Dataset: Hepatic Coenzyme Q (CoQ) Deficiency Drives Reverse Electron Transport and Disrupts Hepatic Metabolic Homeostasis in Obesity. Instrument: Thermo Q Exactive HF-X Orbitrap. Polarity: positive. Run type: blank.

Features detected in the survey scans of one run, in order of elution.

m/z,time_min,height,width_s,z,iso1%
189.998,12.13,1.0e4,9,-,-
468.894,12.13,9.7e3,10,-,-
272.186,12.15,1.0e4,13,-,-
242.973,12.17,1.9e4,120,-,-
212.165,12.17,1.3e4,15,-,-
168.150,12.20,1.8e4,127,-,-
70.066,12.22,1.5e4,38,-,-
114.069,12.22,1.3e4,14,-,-
316.905,12.22,1.2e4,15,-,-
130.098,12.22,1.2e4,28,-,-
172.989,12.24,1.3e4,18,-,-
167.155,12.24,1.2e4,28,-,-
244.191,12.24,1.0e4,20,-,-
110.072,12.24,7.9e3,11,-,-
293.209,12.26,1.6e4,22,-,-
97.065,12.26,1.4e4,49,-,-
121.085,12.26,1.2e4,27,-,-
480.823,12.26,1.1e4,14,-,-
141.066,12.26,1.0e4,14,-,-
183.102,12.26,9.2e3,8,-,-
195.149,12.26,8.1e3,10,-,-
223.116,12.29,1.4e4,28,-,-
118.123,12.29,1.1e4,25,-,-
516.816,12.29,1.0e4,9,-,-
145.015,12.31,1.7e4,9,-,-
195.100,12.31,1.2e4,20,-,-
395.196,12.31,9.4e3,16,-,-
346.132,12.33,1.3e4,16,-,-
195.074,12.35,1.9e4,167,-,-
239.082,12.35,1.4e4,185,-,-
143.118,12.35,1.4e4,22,-,-
257.100,12.38,3.3e4,368,-,-
352.876,12.38,1.5e4,102,-,-
281.090,12.38,1.3e4,48,-,-
99.971,12.40,1.6e4,46,-,-
231.084,12.40,1.5e4,44,-,-
195.174,12.40,1.4e4,7,-,-
131.118,12.40,1.4e4,14,-,-
182.082,12.40,1.2e4,19,-,-
166.134,12.40,1.1e4,28,-,-
336.153,12.42,1.5e4,36,-,-
95.061,12.42,1.4e4,28,-,-
316.083,12.42,1.3e4,95,-,-
258.180,12.42,1.2e4,18,-,-
152.107,12.42,8.9e3,11,-,-
450.844,12.45,1.8e4,106,-,-
344.114,12.45,1.7e4,56,-,-
187.945,12.45,1.2e4,36,-,-
302.104,12.45,1.1e4,11,-,-
293.209,12.45,1.0e4,8,-,-
234.197,12.47,1.6e4,87,-,-
284.868,12.47,1.3e4,32,-,-
266.106,12.47,1.2e4,19,-,-
211.192,12.49,2.0e4,330,-,-
189.053,12.49,1.7e4,205,-,-
121.029,12.49,1.2e4,11,-,-
240.181,12.49,1.2e4,50,-,-
350.187,12.49,1.2e4,12,-,-
190.108,12.49,1.2e4,11,-,-
195.018,12.51,1.7e4,44,-,-
114.114,12.51,1.2e4,32,-,-
401.174,12.53,1.5e4,45,-,-
252.929,12.53,1.4e4,28,-,-
198.160,12.53,1.4e4,22,-,-
170.093,12.53,1.1e4,9,-,-
256.926,12.53,9.7e3,21,-,-
187.058,12.55,3.5e4,52,-,-
176.984,12.55,1.7e4,34,-,-
140.999,12.55,1.6e4,51,-,-
157.029,12.55,1.4e4,71,-,-
172.989,12.55,1.3e4,10,-,-
222.074,12.55,1.2e4,39,-,-
214.954,12.57,2.0e4,26,-,-
368.841,12.57,2.0e4,32,-,-
139.972,12.57,1.7e4,41,-,-
384.978,12.57,1.5e4,47,-,-
277.201,12.57,1.2e4,9,-,-
167.155,12.57,1.1e4,14,-,-
144.951,12.59,2.4e4,93,-,-
263.985,12.59,1.9e4,122,-,-
241.050,12.59,1.8e4,50,-,-
126.022,12.59,1.6e4,36,-,-
139.988,12.59,1.5e4,46,-,-
233.202,12.59,1.2e4,9,-,-
172.134,12.59,1.1e4,9,-,-
486.838,12.59,1.1e4,17,-,-
148.096,12.59,1.0e4,12,-,-
146.166,12.62,2.2e4,33,-,-
297.992,12.62,2.0e4,33,-,-
426.883,12.62,1.9e4,52,-,-
321.953,12.62,1.5e4,34,-,-
152.127,12.62,1.4e4,10,-,-
236.129,12.62,1.3e4,29,-,-
98.061,12.62,1.2e4,16,-,-
125.071,12.62,1.1e4,25,-,-
109.077,12.62,9.6e3,12,-,-
189.074,12.64,4.0e4,405,-,-
145.014,12.64,2.8e4,21,-,-
99.979,12.64,2.3e4,45,-,-
302.869,12.64,2.2e4,48,-,-
108.081,12.64,1.2e4,12,-,-
444.932,12.66,2.1e4,35,-,-
175.986,12.66,1.7e4,88,-,-
255.981,12.68,2.2e4,45,-,-
204.016,12.68,1.6e4,31,-,-
147.992,12.68,1.2e4,16,-,-
432.900,12.70,1.4e4,21,-,-
229.236,12.70,1.3e4,74,-,-
75.101,12.73,1.7e4,11,-,-
256.965,12.73,1.5e4,26,-,-
141.066,12.73,1.3e4,10,-,-
186.186,12.73,1.3e4,9,-,-
196.918,12.73,1.1e4,12,-,-
402.922,12.75,2.7e4,41,-,-
338.968,12.75,2.6e4,38,-,-
378.961,12.75,2.6e4,34,-,-
426.988,12.75,1.5e4,19,-,-
209.102,12.75,1.5e4,51,-,-
181.974,12.75,1.4e4,26,-,-
296.957,12.77,3.1e4,41,-,-
420.971,12.77,1.5e4,16,-,-
197.165,12.79,3.3e4,391,-,-
145.014,12.79,2.9e4,12,-,-
102.969,12.79,2.3e4,32,-,-
111.056,12.79,1.9e4,149,-,-
153.074,12.79,1.5e4,57,-,-
84.912,12.79,1.4e4,6,-,-
167.107,12.79,1.4e4,24,-,-
147.013,12.79,1.3e4,54,-,-
468.894,12.79,1.3e4,36,-,-
492.855,12.79,1.3e4,23,-,-
75.056,12.79,1.2e4,40,-,-
182.026,12.79,1.2e4,22,-,-
170.129,12.81,3.2e4,58,-,-
324.148,12.81,2.2e4,169,-,-
239.128,12.81,2.0e4,9,-,-
87.092,12.81,1.7e4,79,-,-
133.098,12.81,1.5e4,8,-,-
110.072,12.81,1.2e4,24,-,-
344.985,12.83,3.9e4,37,-,-
222.893,12.83,3.7e4,28,-,-
375.099,12.83,2.0e4,173,-,-
130.098,12.83,1.8e4,60,-,-
187.004,12.83,1.6e4,205,-,-
146.948,12.83,1.5e4,52,-,-
150.113,12.83,1.5e4,37,-,-
362.929,12.86,3.7e4,38,-,-
116.071,12.86,3.4e4,53,-,-
410.852,12.86,2.1e4,48,-,-
185.081,12.86,1.6e4,146,-,-
252.144,12.86,1.6e4,16,-,-
434.813,12.86,1.5e4,29,-,-
154.087,12.86,1.5e4,31,-,-
70.066,12.86,1.5e4,43,-,-
346.132,12.86,1.3e4,71,-,-
72.045,12.88,1.6e4,92,-,-
156.102,12.88,1.4e4,13,-,-
364.143,12.88,1.4e4,30,-,-
191.074,12.88,1.3e4,12,-,-
353.267,12.88,1.3e4,20,-,-
105.034,12.88,1.2e4,14,-,-
252.929,12.88,1.2e4,11,-,-
158.081,12.88,1.1e4,19,-,-
242.175,12.88,1.1e4,20,-,-
226.108,12.90,1.7e4,76,-,-
226.181,12.90,1.7e4,17,-,-
114.070,12.90,1.6e4,61,-,-
90.056,12.90,1.6e4,48,-,-
97.065,12.90,1.5e4,18,-,-
310.132,12.90,1.4e4,37,-,-
146.081,12.90,1.3e4,27,-,-
402.883,12.92,1.4e4,34,-,-
218.937,12.92,1.1e4,9,-,-
238.192,12.92,9.4e3,12,-,-
164.921,12.95,3.8e4,8,-,-
142.939,12.95,2.4e4,7,-,-
239.071,12.95,1.2e4,7,-,-
186.186,12.95,1.1e4,21,-,-
109.102,12.97,1.4e4,37,-,-
112.087,12.97,9.5e3,12,-,-
255.182,12.99,1.9e4,16,-,-
211.097,12.99,1.1e4,14,-,-
242.973,13.01,2.1e4,73,-,-
190.108,13.01,1.6e4,18,-,-
133.080,13.01,1.5e4,117,-,-
223.116,13.01,1.4e4,8,-,-
275.258,13.01,1.1e4,20,-,-
245.079,13.03,1.1e4,20,-,-
164.930,13.05,1.6e4,17,-,-
172.133,13.05,1.2e4,8,-,-
349.075,13.05,1.2e4,17,-,-
184.920,13.05,1.0e4,8,-,-
120.983,13.05,9.9e3,7,-,-
121.085,13.05,9.9e3,7,-,-
95.086,13.08,1.1e4,43,-,-
298.111,13.08,1.0e4,10,-,-
202.108,13.08,9.2e3,12,-,-
278.904,13.10,1.8e4,58,-,-
431.166,13.10,1.5e4,41,-,-
264.955,13.10,1.5e4,36,-,-
109.077,13.10,1.3e4,25,-,-
316.083,13.12,2.3e4,49,-,-
244.191,13.12,1.4e4,19,-,-
200.201,13.12,1.3e4,13,-,-
250.942,13.12,1.2e4,16,-,-
222.074,13.15,1.6e4,50,-,-
72.082,13.15,1.6e4,38,-,-
408.180,13.15,1.6e4,15,-,-
118.123,13.15,1.5e4,32,-,-
121.029,13.15,1.2e4,15,-,-
263.101,13.15,1.1e4,15,-,-
127.076,13.17,1.7e4,147,-,-
228.196,13.17,1.6e4,33,-,-
106.958,13.17,1.5e4,33,-,-
252.929,13.17,1.4e4,14,-,-
80.050,13.17,1.4e4,10,-,-
224.129,13.17,1.3e4,48,-,-
176.123,13.17,1.2e4,16,-,-
115.955,13.19,3.0e4,103,-,-
195.100,13.19,1.9e4,43,-,-
233.175,13.19,1.6e4,39,-,-
153.074,13.19,1.5e4,25,-,-
236.129,13.19,1.2e4,14,-,-
336.153,13.21,1.9e4,83,-,-
401.174,13.21,1.6e4,32,-,-
520.334,13.21,1.5e4,62,-,-
172.989,13.21,1.3e4,39,-,-
252.940,13.21,1.3e4,25,-,-
125.071,13.24,1.3e4,22,-,-
286.072,13.24,1.2e4,12,-,-
135.081,13.24,9.0e3,12,-,-
156.139,13.26,2.2e4,211,-,-
242.106,13.26,1.7e4,145,-,-
138.092,13.26,1.6e4,222,-,-
110.072,13.26,1.2e4,20,-,-
277.072,13.28,3.0e4,144,-,-
351.100,13.28,1.8e4,133,-,-
277.201,13.28,1.6e4,22,-,-
215.126,13.28,1.3e4,40,-,-
110.061,13.28,1.1e4,19,-,-
156.102,13.28,1.1e4,15,-,-
133.076,13.30,1.8e4,114,-,-
152.127,13.30,1.3e4,45,-,-
146.081,13.30,9.7e3,11,-,-
282.052,13.33,1.9e4,79,-,-
380.859,13.33,1.4e4,33,-,-
263.985,13.33,1.4e4,18,-,-
120.983,13.33,1.2e4,13,-,-
212.165,13.33,1.1e4,12,-,-
140.107,13.35,1.9e4,274,-,-
266.106,13.35,1.7e4,71,-,-
146.948,13.35,1.2e4,25,-,-
101.072,13.35,1.1e4,10,-,-
211.095,13.37,1.7e4,54,-,-
114.069,13.37,1.6e4,20,-,-
317.979,13.37,1.2e4,16,-,-
113.072,13.37,1.2e4,27,-,-
332.114,13.37,1.2e4,10,-,-
146.166,13.37,1.2e4,23,-,-
255.157,13.39,2.5e4,162,-,-
274.894,13.39,2.1e4,133,-,-
239.128,13.39,1.7e4,14,-,-
193.132,13.39,1.5e4,12,-,-
123.041,13.39,1.4e4,31,-,-
240.919,13.39,1.4e4,47,-,-
170.093,13.39,1.1e4,33,-,-
158.082,13.39,1.1e4,12,-,-
150.113,13.39,9.7e3,19,-,-
145.015,13.39,9.4e3,5,-,-
183.102,13.44,1.2e4,8,-,-
250.178,13.44,1.2e4,8,-,-
244.191,13.44,1.1e4,12,-,-
200.005,13.46,1.4e4,8,-,-
450.845,13.46,1.3e4,16,-,-
154.134,13.49,1.3e4,18,-,-
228.196,13.51,1.8e4,115,-,-
275.095,13.51,1.6e4,70,-,-
222.080,13.51,1.5e4,31,-,-
191.074,13.51,1.2e4,13,-,-
183.063,13.51,1.2e4,6,-,-
121.029,13.51,1.1e4,11,-,-
325.144,13.51,1.1e4,10,-,-
247.004,13.51,9.4e3,12,-,-
239.217,13.53,1.3e4,85,-,-
75.056,13.55,1.9e4,12,-,-
218.896,13.55,1.7e4,93,-,-
181.982,13.58,1.4e4,29,-,-
223.116,13.58,1.4e4,23,-,-
245.046,13.58,1.3e4,14,-,-
238.168,13.58,1.0e4,10,-,-
360.148,13.60,2.2e4,191,-,-
172.170,13.60,2.0e4,279,-,-
114.069,13.60,1.4e4,34,-,-
112.088,13.60,1.2e4,26,-,-
95.061,13.60,1.1e4,46,-,-
181.974,13.60,1.1e4,15,-,-
96.045,13.60,9.0e3,8,-,-
257.073,13.62,1.2e4,35,-,-
131.118,13.62,1.1e4,12,-,-
72.045,13.62,1.1e4,12,-,-
421.336,13.62,1.1e4,18,-,-
193.144,13.65,1.8e4,226,-,-
94.066,13.65,1.5e4,56,-,-
117.092,13.65,1.2e4,15,-,-
178.142,13.67,1.7e4,78,-,-
114.114,13.67,1.4e4,76,-,-
172.147,13.67,9.8e3,13,-,-
200.201,13.69,1.6e4,22,-,-
317.979,13.69,1.4e4,14,-,-
264.038,13.69,1.4e4,54,-,-
95.086,13.69,1.2e4,18,-,-
336.129,13.71,1.7e4,139,-,-
219.186,13.71,1.4e4,23,-,-
332.953,13.71,1.1e4,20,-,-
126.092,13.73,1.7e4,218,-,-
196.145,13.73,1.3e4,24,-,-
318.976,13.73,1.1e4,18,-,-
180.064,13.73,1.0e4,10,-,-
182.082,13.76,1.2e4,11,-,-
186.113,13.76,1.2e4,22,-,-
251.047,13.76,1.1e4,10,-,-
302.104,13.78,1.7e4,61,-,-
236.129,13.78,1.4e4,8,-,-
176.984,13.78,1.4e4,48,-,-
125.071,13.78,1.4e4,23,-,-
325.144,13.78,1.4e4,12,-,-
122.970,13.78,1.3e4,58,-,-
241.105,13.80,1.4e4,55,-,-
233.202,13.80,1.3e4,15,-,-
227.036,13.83,1.8e4,82,-,-
235.100,13.85,2.4e4,232,-,-
147.113,13.85,1.8e4,119,-,-
195.173,13.85,1.8e4,123,-,-
114.114,13.85,1.4e4,32,-,-
401.174,13.87,1.4e4,24,-,-
186.186,13.87,1.4e4,23,-,-
263.101,13.87,1.3e4,12,-,-
183.150,13.87,1.3e4,47,-,-
118.123,13.87,1.2e4,22,-,-
207.150,13.87,1.1e4,19,-,-
172.989,13.87,1.0e4,8,-,-
87.092,13.89,1.6e4,79,-,-
188.958,13.89,1.3e4,28,-,-
298.931,13.89,1.3e4,8,-,-
145.098,13.89,1.2e4,13,-,-
266.173,13.92,2.0e4,140,-,-
394.302,13.92,1.7e4,82,-,-
353.267,13.92,1.5e4,39,-,-
232.170,13.92,1.4e4,19,-,-
72.045,13.92,1.3e4,8,-,-
264.038,13.92,1.1e4,25,-,-
144.033,13.92,1.1e4,8,-,-
140.032,13.94,1.9e4,42,-,-
468.894,13.94,1.3e4,12,-,-
257.073,13.94,9.9e3,13,-,-
346.233,13.96,1.7e4,150,-,-
344.114,13.96,1.6e4,85,-,-
222.074,13.96,1.6e4,76,-,-
147.013,13.96,1.4e4,36,-,-
200.005,13.96,1.3e4,26,-,-
72.082,13.96,1.2e4,16,-,-
150.113,13.96,1.2e4,10,-,-
252.940,13.99,1.5e4,43,-,-
116.096,13.99,1.2e4,8,-,-
278.904,13.99,1.1e4,20,-,-
316.905,14.01,1.9e4,147,-,-
188.092,14.01,1.5e4,65,-,-
416.869,14.01,1.5e4,27,-,-
84.912,14.01,1.1e4,9,-,-
245.046,14.03,1.7e4,16,-,-
143.082,14.03,1.3e4,14,-,-
277.201,14.03,1.3e4,17,-,-
153.074,14.03,1.2e4,23,-,-
113.072,14.03,1.2e4,24,-,-
187.945,14.03,1.1e4,20,-,-
275.095,14.03,1.1e4,12,-,-
326.844,14.05,1.8e4,137,-,-
102.035,14.05,1.8e4,18,-,-
154.134,14.07,1.3e4,29,-,-
121.029,14.07,1.0e4,15,-,-
130.098,14.07,9.8e3,17,-,-
179.036,14.09,2.1e4,22,-,-
193.132,14.09,1.7e4,42,-,-
151.087,14.09,1.2e4,7,-,-
303.903,14.09,1.1e4,13,-,-
195.074,14.12,1.6e4,21,-,-
183.102,14.12,1.1e4,15,-,-
111.040,14.14,1.5e4,15,-,-
114.070,14.14,1.4e4,36,-,-
172.989,14.14,1.2e4,15,-,-
263.985,14.14,1.2e4,32,-,-
154.087,14.14,1.2e4,35,-,-
195.174,14.16,1.3e4,10,-,-
146.948,14.16,1.3e4,93,-,-
80.989,14.18,1.2e4,13,-,-
166.055,14.21,1.4e4,32,-,-
186.186,14.21,1.4e4,24,-,-
170.082,14.21,9.5e3,19,-,-
140.032,14.23,2.1e4,46,-,-
111.056,14.23,1.7e4,71,-,-
